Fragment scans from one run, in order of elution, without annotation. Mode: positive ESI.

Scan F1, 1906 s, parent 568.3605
523.4283 [1.00]
550.6444 [0.28]
551.5978 [0.15]
549.6882 [0.05]

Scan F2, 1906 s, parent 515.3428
459.4370 [1.00]
441.3831 [0.25]
496.6542 [0.15]
498.5130 [0.12]

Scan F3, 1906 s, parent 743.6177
743.6143 [1.00]
631.4890 [0.41]
476.3586 [0.32]
322.2351 [0.11]
588.4835 [0.10]
477.3646 [0.07]
589.4905 [0.06]
156.1385 [0.05]
545.4244 [0.03]
630.4778 [0.02]

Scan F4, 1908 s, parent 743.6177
631.6797 [1.00]
476.4971 [0.47]
588.6542 [0.16]
630.7298 [0.09]
477.5248 [0.08]
322.3338 [0.06]
589.7147 [0.06]

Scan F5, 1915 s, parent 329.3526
311.3633 [1.00]
299.3676 [0.94]
209.1708 [0.63]
312.3723 [0.39]
203.2032 [0.33]
253.0803 [0.31]
285.3112 [0.20]
231.2471 [0.17]
271.3141 [0.16]
205.1812 [0.16]

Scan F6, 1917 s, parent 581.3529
298.3611 [1.00]
563.5919 [0.25]
284.3254 [0.21]
525.4479 [0.14]
562.7049 [0.11]
521.6283 [0.11]
283.3213 [0.08]
564.5931 [0.08]
536.5745 [0.08]
519.5292 [0.07]

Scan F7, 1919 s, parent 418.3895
131.0732 [1.00]
113.0942 [0.28]
400.4689 [0.25]
362.2907 [0.11]
95.0723 [0.07]
132.1148 [0.07]
401.3538 [0.07]
97.1121 [0.05]
125.1240 [0.04]
111.1428 [0.04]

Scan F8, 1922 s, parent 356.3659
338.3418 [1.00]
295.2996 [0.15]
310.3469 [0.10]
296.3313 [0.06]
297.3345 [0.05]
339.3465 [0.04]

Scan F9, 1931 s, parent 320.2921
151.1837 [1.00]
207.2632 [0.57]
123.1322 [0.56]
219.2141 [0.39]
97.1333 [0.31]
262.2966 [0.27]
264.2740 [0.26]
136.0534 [0.25]
204.1845 [0.20]
121.1418 [0.19]

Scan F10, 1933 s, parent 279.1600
205.0963 [1.00]
149.1196 [0.19]

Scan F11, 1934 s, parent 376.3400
293.3663 [1.00]
313.6668 [0.80]
299.3296 [0.58]
320.3581 [0.48]
316.3525 [0.47]
291.2436 [0.43]
331.3966 [0.43]
151.1469 [0.43]
226.2745 [0.36]
303.3116 [0.35]

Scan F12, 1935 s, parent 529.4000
511.5518 [1.00]
473.4828 [0.56]
512.5046 [0.32]
471.5233 [0.13]
469.4156 [0.13]
510.7698 [0.12]
493.5234 [0.11]
494.5588 [0.10]
479.8986 [0.09]
403.4356 [0.08]

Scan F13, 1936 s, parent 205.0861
149.1422 [1.00]
187.2046 [0.84]
135.1381 [0.75]
97.1217 [0.12]
147.1589 [0.10]
170.1125 [0.09]
161.1875 [0.08]
147.9658 [0.08]
189.1811 [0.07]
111.0223 [0.05]

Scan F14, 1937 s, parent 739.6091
399.2958 [1.00]
739.6020 [0.84]
184.0732 [0.34]
641.5005 [0.29]
298.3075 [0.28]
123.1170 [0.21]
106.9098 [0.20]
665.5486 [0.17]
435.7716 [0.16]
596.4629 [0.15]

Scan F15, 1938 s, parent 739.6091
721.7111 [1.00]
399.4670 [0.73]
641.7899 [0.56]
679.7896 [0.52]
665.7565 [0.47]
722.7159 [0.42]
681.7152 [0.29]
707.7489 [0.28]
255.2955 [0.21]
654.7335 [0.20]

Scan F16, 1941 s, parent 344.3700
243.2956 [1.00]
327.3426 [0.71]
300.2025 [0.15]
281.3481 [0.13]
260.3041 [0.07]
309.3652 [0.06]
301.2879 [0.06]
312.3840 [0.05]
232.2473 [0.04]
241.2825 [0.04]

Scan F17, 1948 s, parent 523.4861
506.5272 [1.00]
505.5335 [0.63]
401.2877 [0.40]
465.5378 [0.21]
325.3709 [0.15]
463.5284 [0.09]
487.5701 [0.08]
117.1117 [0.07]
504.6040 [0.07]
507.1764 [0.06]

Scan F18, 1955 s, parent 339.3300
111.1370 [1.00]
225.2516 [0.75]
283.3199 [0.68]
151.1857 [0.66]
137.1739 [0.54]
149.1904 [0.50]
193.1852 [0.45]
125.1025 [0.45]
309.2908 [0.40]
207.2251 [0.36]

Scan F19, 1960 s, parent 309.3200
123.1488 [1.00]
137.1074 [0.99]
211.1643 [0.38]
263.3167 [0.28]
231.2649 [0.23]
127.1579 [0.22]
165.8776 [0.20]
113.1549 [0.18]
135.1234 [0.17]
222.9173 [0.15]

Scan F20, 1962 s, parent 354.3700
175.1845 [1.00]
337.3564 [0.49]
313.3567 [0.09]

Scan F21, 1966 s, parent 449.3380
431.5137 [1.00]
393.2523 [0.50]
391.4468 [0.22]
389.3373 [0.12]
413.4208 [0.09]
430.5106 [0.08]
432.3843 [0.05]
419.5050 [0.05]
123.1227 [0.05]

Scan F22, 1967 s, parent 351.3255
351.3208 [1.00]
109.1012 [0.61]
123.1168 [0.50]
95.0856 [0.33]
155.1067 [0.27]
97.1013 [0.26]
113.0597 [0.26]
137.1324 [0.25]
111.1170 [0.22]
151.1480 [0.20]

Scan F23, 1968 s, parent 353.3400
297.3659 [1.00]
123.1587 [0.91]
111.1343 [0.88]
191.2354 [0.85]
125.0385 [0.70]
137.0943 [0.53]
149.1945 [0.48]
277.3280 [0.40]
269.1629 [0.30]
167.1496 [0.27]

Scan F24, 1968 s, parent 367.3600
367.3545 [1.00]
349.2160 [0.17]
100.1122 [0.08]
97.1014 [0.08]
123.1166 [0.07]
111.1168 [0.06]
109.1010 [0.06]
255.1002 [0.05]
95.0858 [0.05]
309.3261 [0.05]

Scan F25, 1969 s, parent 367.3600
293.3058 [1.00]
123.1514 [0.87]
241.3008 [0.76]
307.2098 [0.74]
251.3155 [0.44]
97.0298 [0.42]
265.2922 [0.39]
125.1400 [0.39]
191.2472 [0.33]
163.1324 [0.31]

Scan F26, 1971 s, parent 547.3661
529.5990 [1.00]
528.6317 [0.28]
530.5068 [0.22]
514.6758 [0.19]
377.4022 [0.17]
487.5003 [0.17]
491.5187 [0.16]
501.5747 [0.10]
511.6927 [0.09]
407.4648 [0.07]

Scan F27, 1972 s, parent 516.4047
471.5076 [1.00]
460.4342 [0.91]
498.5455 [0.81]
499.4790 [0.27]
497.5262 [0.23]
459.4795 [0.20]
404.4755 [0.18]
227.2436 [0.17]
507.6023 [0.14]
345.3172 [0.14]

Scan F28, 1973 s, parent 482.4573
464.5688 [1.00]
465.5145 [0.71]
424.4611 [0.11]
447.6761 [0.10]
368.4557 [0.10]
426.2725 [0.08]
423.4672 [0.07]
446.6885 [0.06]
466.3120 [0.06]
283.3043 [0.06]

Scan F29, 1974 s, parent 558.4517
540.6039 [1.00]
541.5222 [0.65]
539.6514 [0.19]
500.5052 [0.17]
497.5605 [0.16]
495.5964 [0.15]
523.5711 [0.13]
513.7137 [0.12]
502.5281 [0.11]
515.5886 [0.10]

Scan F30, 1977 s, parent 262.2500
245.2440 [1.00]
244.2458 [0.78]
135.1175 [0.39]
202.1117 [0.24]
136.0717 [0.24]
178.1429 [0.16]
120.8829 [0.16]
217.2770 [0.15]
203.2305 [0.12]
243.2757 [0.12]

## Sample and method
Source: Homo sapiens
Acquired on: LTQ Orbitrap Velos
Sample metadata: time: 48 h; method: lipidomics LC-MS/MS positive mode, HSS T3 column, LTQ Orbitrap Velos; treatment: mock infection; material: primary human airway epithelial cells
Study: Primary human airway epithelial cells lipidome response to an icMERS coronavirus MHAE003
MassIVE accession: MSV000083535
